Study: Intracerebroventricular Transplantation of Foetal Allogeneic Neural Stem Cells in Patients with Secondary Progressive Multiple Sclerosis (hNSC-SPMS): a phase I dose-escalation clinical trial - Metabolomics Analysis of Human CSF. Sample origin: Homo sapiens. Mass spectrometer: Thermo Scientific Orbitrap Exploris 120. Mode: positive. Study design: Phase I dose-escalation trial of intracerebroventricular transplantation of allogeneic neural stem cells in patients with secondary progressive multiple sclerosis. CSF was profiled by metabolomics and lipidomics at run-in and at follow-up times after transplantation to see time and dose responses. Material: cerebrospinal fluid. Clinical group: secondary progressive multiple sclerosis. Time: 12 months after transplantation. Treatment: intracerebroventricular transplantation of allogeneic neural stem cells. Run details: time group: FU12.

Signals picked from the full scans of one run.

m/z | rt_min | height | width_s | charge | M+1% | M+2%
118.5278 | 1.95 | 2.5e5 | 14 | - | - | -
371.2405 | 1.95 | 2.1e5 | 1 | - | - | -
107.0705 | 1.95 | 1.9e5 | 1 | - | - | -
467.7996 | 1.95 | 1.6e5 | 1 | - | - | -
349.2585 | 1.95 | 1.6e5 | 2 | - | - | -
313.2375 | 1.95 | 1.0e5 | 2 | - | - | -
331.2480 | 1.95 | 9.5e4 | 2 | - | - | -
492.2907 | 1.95 | 8.4e4 | 1 | - | - | -
251.1251 | 1.95 | 7.7e4 | 5 | - | - | -
448.2919 | 1.95 | 4.3e4 | 4 | - | - | -
480.1574 | 1.95 | 4.1e4 | 5 | - | - | -
145.9855 | 1.96 | 3.2e5 | 15 | - | - | -
227.1754 | 1.96 | 2.0e5 | 1 | - | - | -
90.0085 | 1.96 | 1.7e5 | 5 | - | - | -
423.7735 | 1.96 | 1.7e5 | 1 | - | - | -
445.7866 | 1.96 | 1.5e5 | 1 | - | - | -
426.2512 | 1.96 | 8.5e4 | 1 | - | - | -
247.2268 | 1.96 | 7.9e4 | 1 | - | - | -
437.2734 | 1.96 | 7.5e4 | 1 | - | - | -
207.0991 | 1.96 | 7.5e4 | 2 | - | - | -
207.0175 | 1.96 | 7.1e4 | 13 | - | - | -
152.9949 | 1.96 | 7.0e4 | 13 | - | - | -
89.0598 | 1.96 | 6.8e4 | 2 | - | - | -
443.3089 | 1.96 | 6.3e4 | 1 | - | - | -
177.1274 | 1.96 | 5.8e5 | 1 | - | - | -
367.2092 | 1.96 | 3.7e5 | 1 | 1 | 21 | -
212.1645 | 1.96 | 3.0e5 | 1 | - | - | -
230.1751 | 1.96 | 2.1e5 | 1 | - | - | -
159.1168 | 1.96 | 1.7e5 | 1 | - | - | -
401.7603 | 1.96 | 1.4e5 | 1 | - | - | -
257.1363 | 1.96 | 1.0e5 | 2 | - | - | -
421.2958 | 1.96 | 7.6e4 | 1 | - | - | -
237.1095 | 1.96 | 6.0e4 | 1 | - | - | -
174.0292 | 1.96 | 4.7e4 | 7 | - | - | -
416.7654 | 1.96 | 4.7e4 | 1 | - | - | -
327.2166 | 1.97 | 2.5e5 | 1 | - | - | -
207.1590 | 1.97 | 2.5e5 | 1 | - | - | -
303.0584 | 1.97 | 9.3e4 | 4 | - | - | -
288.6329 | 1.97 | 8.4e4 | 2 | - | - | -
215.1279 | 1.97 | 7.0e4 | 2 | - | - | -
382.2249 | 1.97 | 6.3e4 | 1 | - | - | -
703.2146 | 1.97 | 6.1e4 | 12 | 1 | 64 | -
180.1018 | 1.97 | 5.4e4 | 2 | - | - | -
225.1486 | 1.97 | 4.0e4 | 4 | - | - | -
121.9663 | 1.97 | 3.1e5 | 15 | - | - | -
251.1616 | 1.97 | 2.5e5 | 1 | - | - | -
211.1693 | 1.97 | 8.9e4 | 1 | - | - | -
267.1202 | 1.97 | 8.6e4 | 1 | - | - | -
286.6355 | 1.97 | 5.3e4 | 1 | - | - | -
110.5219 | 1.98 | 6.7e5 | 15 | - | - | -
73.0468 | 1.98 | 2.8e5 | 1 | - | - | -
91.0575 | 1.98 | 2.5e5 | 1 | - | - | -
99.0139 | 1.98 | 2.5e5 | 6 | - | - | -
104.1072 | 1.98 | 2.4e5 | 2 | - | - | -
610.3095 | 1.98 | 1.7e5 | 2 | 1 | 34 | -
600.2808 | 1.98 | 1.1e5 | 3 | - | - | -
131.0888 | 1.98 | 9.8e4 | 1 | - | - | -
570.3559 | 1.98 | 9.5e4 | 2 | - | - | -
152.1070 | 1.98 | 7.4e4 | 2 | - | - | -
540.8468 | 1.98 | 7.3e4 | 1 | - | - | -
281.1359 | 1.98 | 7.2e4 | 5 | - | - | -
223.1302 | 1.98 | 6.7e4 | 2 | - | - | -
249.1097 | 1.98 | 6.5e4 | 5 | - | - | -
213.1849 | 1.98 | 5.6e4 | 3 | - | - | -
642.2473 | 1.98 | 5.2e4 | 1 | - | - | -
381.1887 | 1.98 | 5.1e4 | 5 | - | - | -
595.1556 | 1.98 | 5.0e4 | 18 | - | - | -
111.0806 | 1.98 | 4.5e4 | 1 | - | - | -
363.2166 | 1.98 | 3.0e5 | 1 | - | - | -
233.0784 | 1.98 | 2.7e5 | 1 | - | - | -
179.0637 | 1.98 | 1.5e5 | 1 | - | - | -
702.2141 | 1.98 | 1.1e5 | 11 | - | - | -
518.8338 | 1.98 | 1.1e5 | 1 | - | - | -
153.1274 | 1.98 | 8.7e4 | 2 | - | - | -
105.9537 | 1.98 | 7.7e4 | 11 | - | - | -
678.2969 | 1.98 | 6.6e4 | 2 | - | - | -
279.1568 | 1.98 | 5.8e4 | 8 | - | - | -
335.1466 | 1.98 | 4.7e4 | 5 | - | - | -
360.3190 | 1.98 | 4.1e4 | 4 | - | - | -
183.0781 | 1.98 | 2.4e5 | 1 | - | - | -
215.0620 | 1.98 | 1.5e5 | 1 | - | - | -
217.0811 | 1.98 | 1.1e5 | 2 | - | - | -
139.0754 | 1.98 | 1.1e5 | 1 | - | - | -
482.3244 | 1.98 | 9.9e4 | 2 | - | - | -
499.2987 | 1.98 | 8.2e4 | 1 | - | - | -
496.8207 | 1.98 | 7.9e4 | 1 | - | - | -
474.8073 | 1.98 | 7.8e4 | 1 | - | - | -
167.9985 | 1.98 | 7.0e4 | 15 | - | - | -
307.1516 | 1.98 | 7.0e4 | 4 | - | - | -
477.2853 | 1.98 | 6.9e4 | 1 | - | - | -
309.2045 | 1.98 | 5.7e4 | 7 | - | - | -
305.1359 | 1.98 | 5.6e4 | 4 | - | - | -
145.9792 | 1.98 | 5.1e4 | 11 | - | - | -
349.1622 | 1.98 | 4.3e4 | 3 | - | - | -
350.2227 | 1.99 | 2.7e5 | 1 | - | - | -
230.2479 | 1.99 | 2.6e5 | 1 | - | - | -
129.1275 | 1.99 | 9.7e4 | 2 | - | - | -
290.2690 | 1.99 | 8.6e4 | 1 | - | - | -
365.1935 | 1.99 | 6.8e4 | 13 | - | - | -
455.2722 | 1.99 | 6.3e4 | 1 | - | - | -
155.9931 | 1.99 | 5.5e4 | 3 | - | - | -
239.2370 | 1.99 | 4.1e4 | 6 | - | - | -
109.5218 | 1.99 | 2.3e5 | 15 | - | - | -
430.7813 | 1.99 | 1.1e5 | 1 | - | - | -
452.7947 | 1.99 | 8.3e4 | 1 | - | - | -
325.1623 | 1.99 | 6.1e4 | 7 | - | - | -
245.2112 | 1.99 | 5.9e4 | 5 | - | - | -
337.3295 | 1.99 | 4.8e4 | 9 | - | - | -
161.0961 | 2.00 | 4.3e5 | 1 | - | - | -
130.5334 | 2.00 | 2.0e5 | 15 | - | - | -
222.1464 | 2.00 | 1.6e5 | 2 | - | - | -
546.3558 | 2.00 | 1.1e5 | 2 | - | - | -
295.1515 | 2.00 | 9.1e4 | 2 | - | - | -
200.1645 | 2.00 | 8.8e4 | 2 | - | - | -
323.1466 | 2.00 | 8.1e4 | 2 | - | - | -
297.1672 | 2.00 | 7.3e4 | 3 | - | - | -
408.7682 | 2.00 | 5.8e4 | 1 | - | - | -
171.1014 | 2.00 | 5.8e4 | 4 | - | - | -
353.2300 | 2.00 | 4.0e4 | 2 | - | - | -
151.1230 | 2.00 | 4.5e5 | 1 | - | - | -
369.2636 | 2.00 | 1.5e5 | 1 | - | - | -
229.2162 | 2.00 | 1.3e5 | 1 | - | - | -
272.2584 | 2.00 | 1.1e5 | 1 | - | - | -
179.1067 | 2.00 | 7.2e4 | 3 | - | - | -
99.0806 | 2.00 | 6.5e4 | 2 | - | - | -
288.2533 | 2.00 | 6.4e4 | 1 | - | - | -
544.3431 | 2.00 | 4.9e4 | 2 | - | - | -
241.1798 | 2.00 | 4.7e4 | 4 | - | - | -
266.1727 | 2.01 | 7.1e5 | 1 | - | - | -
145.1335 | 2.01 | 1.7e5 | 1 | - | - | -
103.9555 | 2.01 | 1.4e5 | 15 | - | - | -
68.9935 | 2.01 | 1.0e5 | 5 | - | - | -
250.6188 | 2.01 | 7.1e4 | 1 | - | - | -
152.0165 | 2.01 | 4.8e4 | 1 | - | - | -
362.8531 | 2.01 | 4.3e4 | 5 | - | - | -
536.1658 | 2.01 | 4.1e4 | 7 | - | - | -
361.0796 | 2.01 | 3.9e5 | 1 | - | - | -
300.2897 | 2.01 | 3.7e5 | 1 | - | - | -
422.3114 | 2.01 | 1.9e5 | 1 | - | - | -
230.1056 | 2.01 | 1.0e5 | 1 | - | - | -
221.1147 | 2.01 | 7.3e4 | 2 | - | - | -
525.8419 | 2.01 | 4.4e4 | 1 | - | - | -
87.0805 | 2.01 | 4.0e4 | 2 | - | - | -
171.1492 | 2.02 | 1.9e5 | 17 | - | - | -
503.8284 | 2.02 | 6.8e4 | 1 | - | - | -
362.2255 | 2.02 | 3.9e4 | 7 | - | - | -
336.3262 | 2.02 | 2.0e5 | 8 | - | - | -
373.0980 | 2.02 | 1.6e5 | 19 | - | - | -
595.2225 | 2.02 | 1.4e5 | 7 | 1 | 45 | -
561.1282 | 2.02 | 8.3e4 | 19 | - | - | -
112.5191 | 2.02 | 6.4e4 | 4 | - | - | -
668.1777 | 2.02 | 5.5e4 | 20 | - | - | -
341.3051 | 2.02 | 5.3e4 | 16 | - | - | -
299.1395 | 2.02 | 5.1e4 | 7 | - | - | -
311.2200 | 2.02 | 5.1e4 | 13 | - | - | -
351.1781 | 2.02 | 4.4e4 | 8 | - | - | -
709.1484 | 2.02 | 4.4e4 | 3 | - | - | -
745.1544 | 2.02 | 4.2e4 | 8 | - | - | -
338.3418 | 2.02 | 4.0e4 | 16 | - | - | -
145.0760 | 2.02 | 3.8e5 | 1 | - | - | -
186.1308 | 2.02 | 3.0e5 | 9 | - | - | -
137.1074 | 2.02 | 1.1e5 | 2 | - | - | -
161.0813 | 2.03 | 2.8e5 | 1 | - | - | -
372.1002 | 2.03 | 1.9e5 | 19 | - | - | -
230.2479 | 2.03 | 2.0e5 | 1 | - | - | -
199.1304 | 2.03 | 1.6e5 | 1 | - | - | -
406.8396 | 2.03 | 1.2e5 | 8 | - | - | -
453.1886 | 2.03 | 8.5e4 | 2 | - | - | -
629.2351 | 2.03 | 7.2e4 | 5 | - | - | -
87.0041 | 2.03 | 4.2e4 | 5 | - | - | -
430.8406 | 2.03 | 4.1e4 | 4 | - | - | -
213.1418 | 2.04 | 1.9e5 | 9 | - | - | -
263.1254 | 2.04 | 1.2e5 | 2 | - | - | -
321.1673 | 2.04 | 6.8e4 | 4 | - | - | -
587.2776 | 2.04 | 6.7e4 | 7 | - | - | -
258.1700 | 2.04 | 6.3e4 | 1 | - | - | -
371.8188 | 2.04 | 4.2e4 | 2 | - | - | -
279.0393 | 2.04 | 5.4e5 | 1 | - | - | -
227.2006 | 2.04 | 2.4e5 | 2 | - | - | -
119.0138 | 2.04 | 1.7e5 | 13 | - | - | -
130.5217 | 2.04 | 1.5e5 | 12 | - | - | -
267.1930 | 2.04 | 9.6e4 | 1 | - | - | -
205.0171 | 2.04 | 7.3e4 | 9 | - | - | -
408.0656 | 2.04 | 5.8e4 | 9 | - | - | -
802.1580 | 2.04 | 4.9e4 | 8 | - | - | -
214.2530 | 2.04 | 4.8e4 | 1 | - | - | -
114.0915 | 2.04 | 4.0e4 | 3 | - | - | -
415.0524 | 2.05 | 4.0e5 | 2 | 1 | 24 | 18
357.0493 | 2.05 | 2.3e5 | 2 | 1 | 22 | 16
90.0085 | 2.05 | 1.4e5 | 3 | - | - | -
258.2064 | 2.05 | 1.1e5 | 1 | - | - | -
215.1642 | 2.05 | 6.8e4 | 2 | - | - | -
338.2667 | 2.05 | 6.8e4 | 2 | - | - | -
197.1536 | 2.05 | 6.2e4 | 7 | - | - | -
237.1459 | 2.05 | 5.1e4 | 6 | - | - | -
359.0285 | 2.05 | 4.9e4 | 5 | - | - | -
508.3402 | 2.05 | 4.6e4 | 1 | - | - | -
692.8354 | 2.05 | 4.0e4 | 3 | - | - | -
213.1097 | 2.05 | 7.5e5 | 2 | 1 | 8 | -
389.1119 | 2.05 | 2.2e5 | 10 | - | - | -
